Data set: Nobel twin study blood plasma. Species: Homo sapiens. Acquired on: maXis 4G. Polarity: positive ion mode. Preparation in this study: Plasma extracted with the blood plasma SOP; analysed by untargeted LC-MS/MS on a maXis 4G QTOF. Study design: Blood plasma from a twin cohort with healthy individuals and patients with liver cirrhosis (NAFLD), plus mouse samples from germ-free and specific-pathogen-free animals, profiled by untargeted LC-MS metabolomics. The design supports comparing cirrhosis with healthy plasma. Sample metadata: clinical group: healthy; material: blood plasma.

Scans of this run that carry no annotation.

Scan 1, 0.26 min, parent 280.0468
86.082 9
104.090 34
220.983 78
221.984 4
280.047 100

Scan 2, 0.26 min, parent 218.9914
80.936 23
82.932 100
90.961 78
104.091 36
117.990 7
160.008 39
203.019 11
218.995 14

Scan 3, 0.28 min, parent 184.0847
84.075 4
102.085 3
107.953 2
125.015 60
126.011 3
156.075 4
184.086 100

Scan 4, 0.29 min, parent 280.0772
86.091 8
104.101 26
152.024 4
162.041 9
166.077 19
221.007 63
222.012 6
280.077 100

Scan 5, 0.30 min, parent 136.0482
77.990 3
78.998 3
92.036 3
102.931 2
119.017 28
136.048 100

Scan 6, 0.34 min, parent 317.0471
80.948 8
149.018 100
150.022 6
162.049 11
200.043 5
203.052 38
212.999 13
317.046 4

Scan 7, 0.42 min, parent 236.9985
89.982 3
103.013 4
106.990 2
131.007 7
132.988 42
146.058 3
146.999 3
160.964 3
174.998 3
176.944 3
176.972 9
180.074 2
180.895 3
190.990 2
191.165 3
216.247 3
220.079 3
225.756 4
234.928 3
234.986 3
236.998 100

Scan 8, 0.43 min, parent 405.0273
132.989 19
176.975 5
212.998 11
215.016 29
234.988 20
237.000 100
238.006 12
403.012 5

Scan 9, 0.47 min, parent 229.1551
82.946 1
86.097 1
88.081 1
90.056 1
101.005 2
102.057 1
104.038 2
114.058 2
126.086 1
126.943 1
141.035 1
141.959 1
142.086 15
143.089 2
152.033 1
154.084 1
155.978 1
157.074 1
157.995 1
167.067 1
168.063 1
169.032 2
170.052 1
170.079 3
172.003 2
174.014 1
182.095 2
184.107 1
186.012 2
201.838 1
201.977 1
209.031 1
211.058 1
211.128 1
229.157 100

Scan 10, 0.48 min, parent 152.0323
84.075 5
91.043 6
104.036 3
104.052 7
105.054 7
110.012 5
127.038 4
132.050 10
135.119 3
152.031 100

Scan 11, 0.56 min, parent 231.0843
84.080 4
100.075 37
127.037 66
127.085 10
129.105 3
130.088 6
132.055 3
132.104 19
144.957 3
152.109 3
169.098 4
172.116 3
188.112 3
197.094 4
198.076 3
207.053 3
216.085 3
231.084 100

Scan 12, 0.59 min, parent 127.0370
84.959 39
86.097 9
99.045 11
127.039 100
